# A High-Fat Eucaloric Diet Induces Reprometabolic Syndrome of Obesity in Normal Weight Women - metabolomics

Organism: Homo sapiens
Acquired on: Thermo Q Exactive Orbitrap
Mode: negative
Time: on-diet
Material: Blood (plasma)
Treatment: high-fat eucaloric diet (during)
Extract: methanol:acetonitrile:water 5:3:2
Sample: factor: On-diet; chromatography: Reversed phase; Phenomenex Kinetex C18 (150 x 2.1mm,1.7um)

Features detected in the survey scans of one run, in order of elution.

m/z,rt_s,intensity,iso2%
143.915,43,3.4e5,-
381.978,43,1.5e5,-
160.935,43,1.2e5,-
285.002,43,9.7e4,-
172.993,43,5.6e4,-
403.926,43,5.4e4,-
138.986,43,3.7e4,-
368.985,43,3.5e4,-
171.910,43,3.5e4,-
294.994,43,3.3e4,-
323.963,43,3.2e4,-
316.890,43,3.0e4,-
318.016,43,2.5e4,-
141.920,43,2.5e4,-
238.913,43,2.3e4,-
128.971,43,2.3e4,-
176.993,43,2.3e4,-
120.895,43,2.2e4,-
144.998,43,2.1e4,-
401.954,43,1.9e4,-
371.987,43,1.7e4,-
158.978,43,7.4e4,-
234.872,43,7.3e4,-
383.988,43,3.9e4,-
198.954,43,3.7e4,-
313.066,43,2.7e4,-
325.982,43,2.3e4,-
160.892,43,3.3e5,-
115.919,43,2.8e5,-
108.995,43,2.6e5,-
85.039,43,1.3e5,-
92.927,43,6.9e4,-
118.898,43,6.7e4,-
197.054,43,5.8e4,-
94.924,43,4.4e4,-
144.915,43,4.0e4,-
443.920,43,3.1e4,-
196.894,43,2.9e4,-
186.973,43,2.8e4,-
130.982,43,2.7e4,-
351.013,43,2.3e4,-
369.983,43,2.3e4,-
136.897,43,2.2e4,-
155.058,43,2.0e4,-
151.889,43,1.9e4,-
162.066,43,1.8e4,-
247.094,43,1.6e4,-
150.889,44,1.7e5,-
99.005,44,1.2e5,-
176.043,44,8.1e4,-
98.965,44,7.5e4,-
74.960,44,6.8e4,-
148.988,44,4.8e4,-
212.020,44,3.8e4,-
154.927,44,2.7e4,-
171.498,44,2.7e4,-
76.957,44,2.6e4,-
144.974,44,2.5e4,-
129.066,44,2.4e4,-
93.008,44,2.3e4,-
108.055,44,1.9e4,-
354.985,44,1.8e4,-
222.049,44,2.5e4,-
79.029,44,2.3e4,-
88.976,44,2.2e4,-
134.889,44,2.0e4,-
411.983,44,1.5e4,-
404.968,44,1.3e4,-
236.870,45,4.6e4,-
96.055,45,1.8e4,-
222.976,45,2.5e4,-
132.922,46,3.6e5,-
240.871,46,1.3e5,-
96.976,46,9.2e4,-
217.854,46,8.2e4,-
133.922,46,5.4e4,-
160.061,46,2.9e4,-
129.018,46,2.6e4,-
190.888,46,1.7e4,-
138.970,46,1.3e4,-
89.013,46,1.3e4,-
118.926,46,2.1e5,-
242.873,46,5.0e4,-
132.899,46,1.5e5,-
100.998,46,1.3e5,-
237.871,46,8.4e4,-
152.886,46,5.0e4,-
239.871,46,4.8e4,-
174.886,46,4.7e4,-
180.965,46,2.1e4,-
213.879,46,1.7e4,-
273.891,46,1.6e4,-
176.883,46,1.6e4,-
135.894,47,3.1e5,-
192.911,47,8.4e4,-
196.902,47,5.8e4,-
210.900,47,2.7e4,-
461.965,47,2.1e4,-
142.061,47,1.6e4,-
187.072,47,1.3e4,-
195.905,47,2.5e5,-
238.870,48,9.0e4,-
340.796,48,3.7e4,-
199.851,48,1.5e4,-
256.866,48,1.9e4,-
166.993,48,1.4e4,-
172.991,49,7.5e4,-
130.928,49,1.9e4,-
334.798,49,1.9e4,-
263.104,49,1.9e4,-
208.961,49,3.7e4,-
168.077,49,2.7e4,-
196.910,49,2.0e4,-
130.091,49,1.8e4,-
226.075,49,2.6e4,-
214.949,49,1.7e4,-
116.924,51,6.5e4,-
130.082,51,1.4e4,-
117.931,51,1.4e4,-
129.018,51,1.9e4,-
170.079,51,1.7e4,-
174.946,51,6.9e4,-
130.956,52,6.1e4,-
154.935,52,2.3e4,-
93.008,53,3.3e4,-
208.934,53,2.3e4,-
100.998,53,1.4e5,-
99.990,53,2.1e4,-
230.997,54,1.7e4,-
176.894,55,1.4e4,-
132.953,56,2.8e4,-
95.979,56,1.9e5,-
93.008,56,3.4e4,-
338.795,56,2.6e4,-
100.925,56,2.3e4,-
230.916,56,1.7e4,-
83.026,56,1.5e4,-
157.011,56,1.4e4,-
192.928,56,1.4e4,-
272.861,56,1.3e4,-
220.960,56,2.4e4,-
76.011,56,1.3e4,-
212.002,57,1.1e5,-
339.797,58,2.1e4,-
124.014,59,3.1e4,-
186.113,59,2.5e4,-
116.923,60,6.0e4,-
122.032,61,1.2e4,-
93.008,61,4.6e4,-
97.003,61,3.7e4,-
139.014,61,2.5e4,-
109.003,61,1.8e4,-
81.044,61,1.8e4,-
134.899,61,1.4e4,-
116.924,62,6.5e4,-
133.051,62,1.9e4,-
161.011,62,1.7e4,-
202.051,62,1.9e4,-
159.102,62,1.4e4,-
153.018,62,1.4e4,-
145.923,62,1.4e4,-
145.051,62,2.3e4,-
121.051,62,2.1e4,-
176.883,62,1.5e4,-
167.057,62,1.4e4,-
162.030,62,1.3e4,-
140.034,63,1.6e4,-
197.903,64,1.6e4,-
154.946,64,1.9e5,-
88.003,64,8.9e4,-
93.008,64,5.0e4,-
165.041,64,4.7e4,-
151.050,64,3.7e4,-
116.920,64,3.2e4,-
84.019,64,3.1e4,-
94.028,64,2.9e4,-
156.040,64,2.4e4,-
69.016,64,2.4e4,-
126.055,64,2.1e4,-
113.071,64,1.9e4,-
194.056,64,1.8e4,-
146.922,64,1.7e4,-
131.035,64,1.7e4,-
115.002,64,1.7e4,-
129.018,64,1.5e4,-
171.040,64,1.5e4,-
94.040,64,1.5e4,-
144.056,64,1.3e4,-
122.032,64,1.3e4,-
72.992,64,1.3e5,-
84.021,64,1.9e4,-
165.074,66,1.2e5,-
126.018,66,3.6e4,-
117.029,66,3.2e4,-
107.035,66,2.9e4,-
153.030,66,2.9e4,-
168.041,66,2.9e4,-
147.044,66,2.8e4,-
146.035,66,2.7e4,-
99.027,66,2.4e4,-
94.003,66,2.3e4,-
151.061,66,2.1e4,-
162.066,66,2.1e4,-
239.078,66,1.8e4,-
149.035,66,1.8e4,-
147.067,66,1.7e4,-
123.038,66,1.4e4,-
89.013,66,1.4e4,-
177.077,66,1.4e4,-
159.066,66,1.3e4,-
153.041,66,1.3e4,-
159.040,67,2.0e4,-
93.008,67,4.6e4,-
135.019,67,2.6e4,-
170.056,67,2.5e4,-
160.051,67,1.8e4,-
136.014,68,1.5e4,-
118.926,70,3.3e5,-
88.987,70,1.7e5,-
72.992,70,1.3e5,-
129.029,70,1.3e5,-
116.932,70,9.0e4,-
232.925,70,7.8e4,-
200.858,70,5.9e4,-
122.974,70,5.7e4,-
110.974,70,4.8e4,-
142.982,70,4.7e4,-
117.066,70,4.2e4,-
96.019,70,3.4e4,-
156.000,70,3.2e4,-
243.909,70,3.1e4,-
96.983,70,2.9e4,-
310.902,70,2.9e4,-
137.046,70,2.7e4,-
92.964,70,2.4e4,-
106.013,70,2.3e4,-
145.051,70,2.3e4,-
190.928,70,2.0e4,-
214.072,70,1.9e4,-
83.026,70,1.9e4,-
292.837,70,1.8e4,-
200.952,70,1.8e4,-
183.934,70,1.8e4,-
201.858,70,1.7e4,-
193.926,70,1.7e4,-
171.138,70,1.6e4,-
136.990,70,1.6e4,-
125.928,70,1.5e4,-
342.799,70,1.5e4,-
278.930,70,1.4e4,-
292.892,70,1.3e4,-
123.030,70,1.2e4,-
156.943,70,1.5e4,-
206.944,70,1.3e4,-
116.936,70,1.3e4,-
182.056,71,2.5e4,-
130.013,71,2.0e4,-
150.001,71,1.5e4,-
134.895,72,5.9e4,-
214.859,72,4.1e4,-
204.063,72,2.2e4,-
336.796,72,1.6e4,-
254.865,72,1.5e4,-
207.077,72,1.3e4,-
187.062,72,1.3e4,-
218.963,72,2.1e5,-
76.969,72,1.8e5,-
174.954,72,1.2e5,-
203.001,72,6.1e4,-
232.059,72,3.9e4,-
158.938,72,3.5e4,-
161.913,72,3.0e4,-
128.045,72,2.3e4,-
73.039,72,2.2e4,-
141.988,72,1.9e4,-
149.936,72,1.8e4,-
274.883,72,1.6e4,-
173.957,72,1.8e5,-
294.831,72,1.6e5,-
88.987,72,1.6e5,-
96.976,72,1.0e5,-
141.985,72,7.2e4,-
90.018,72,6.8e4,-
232.979,72,4.5e4,-
196.885,72,3.7e4,-
260.060,72,2.6e4,-
114.038,72,2.2e4,-
219.963,72,2.1e4,-
93.027,72,1.9e4,-
142.989,72,1.9e4,-
67.029,72,1.9e4,-
144.040,72,1.5e4,-
180.041,72,1.4e4,-
236.878,72,1.3e4,-
233.924,72,1.3e4,-
73.015,73,1.5e4,-
142.061,73,1.4e4,-
180.972,73,1.3e4,-
136.936,73,1.3e4,-
112.003,75,3.1e4,-
90.008,75,2.7e4,-
337.797,75,2.6e4,-
296.829,75,1.7e4,-
155.070,75,1.4e4,-
187.097,75,1.3e4,-
234.920,76,2.0e4,-
99.990,77,1.6e4,-
88.987,77,1.5e5,-
116.924,77,7.1e4,-
189.002,77,2.3e4,-
118.013,77,2.0e4,-
145.024,77,1.8e4,-
72.992,78,1.3e5,-
116.933,78,3.0e4,-
154.025,78,1.4e4,-
155.946,78,2.1e4,-
116.893,78,1.6e4,-
272.884,79,1.2e5,-
273.884,79,2.8e4,-
156.998,79,1.8e4,-
350.861,79,1.5e4,-
116.914,79,1.3e4,-
85.003,79,3.3e5,-
88.987,79,1.5e5,-
118.941,79,4.7e4,-
256.847,79,4.6e4,-
93.008,79,4.4e4,-
114.030,79,2.5e4,-
142.025,79,2.1e4,-
160.917,79,2.0e4,-
139.943,79,1.8e4,-
110.969,79,1.8e4,-
112.014,79,1.8e4,-
116.979,79,1.7e4,-
254.907,79,1.6e4,-
94.924,79,1.5e4,-
368.986,79,1.3e4,-
83.026,79,1.3e4,-
162.959,79,1.9e5,-
240.945,79,1.6e5,-
100.984,79,1.5e5,-
156.920,79,1.4e5,-
176.983,79,1.2e5,-
144.922,79,1.2e5,-
156.954,79,1.1e5,-
194.939,79,1.0e5,-
138.909,79,1.0e5,-
178.902,79,8.1e4,-
152.938,79,7.8e4,-
178.962,79,4.6e4,-
150.961,79,4.6e4,-
200.944,79,4.4e4,-
262.928,79,4.4e4,-
164.956,79,4.1e4,-
116.961,79,4.1e4,-
254.961,79,4.0e4,-
300.912,79,3.9e4,-
198.965,79,3.8e4,-
244.875,79,3.7e4,-
122.966,79,3.1e4,-
174.920,79,2.7e4,-
220.913,79,2.7e4,-
154.935,79,2.6e4,-
166.957,79,2.6e4,-
234.932,79,2.1e4,-
196.869,79,2.1e4,-
116.971,79,2.0e4,-
242.942,79,1.9e4,-
200.910,79,1.9e4,-
234.898,79,1.8e4,-
157.920,79,1.8e4,-
241.945,79,1.7e4,-
216.888,79,1.6e4,-
136.969,79,1.4e4,-
322.894,79,1.4e4,-
157.954,79,1.3e4,-
228.932,80,9.0e4,-
188.939,80,7.4e4,-
204.970,80,5.3e4,-
180.925,80,5.0e4,-
222.927,80,2.8e4,-
294.904,80,2.3e4,-
270.943,80,1.7e4,-
164.947,80,1.7e4,-
184.949,80,1.8e5,-
168.972,80,5.3e4,-
144.974,80,3.4e4,-
182.988,80,3.1e4,-
142.948,80,2.8e4,-
210.918,80,2.3e4,-
178.957,80,2.0e4,-
124.982,80,2.0e4,-
118.950,80,1.8e4,-
182.923,80,1.7e4,-
202.960,80,1.6e4,-
115.001,80,1.6e4,-
190.954,81,3.3e5,-
206.898,81,1.7e5,-
256.927,81,1.1e5,-
208.921,81,5.3e4,-
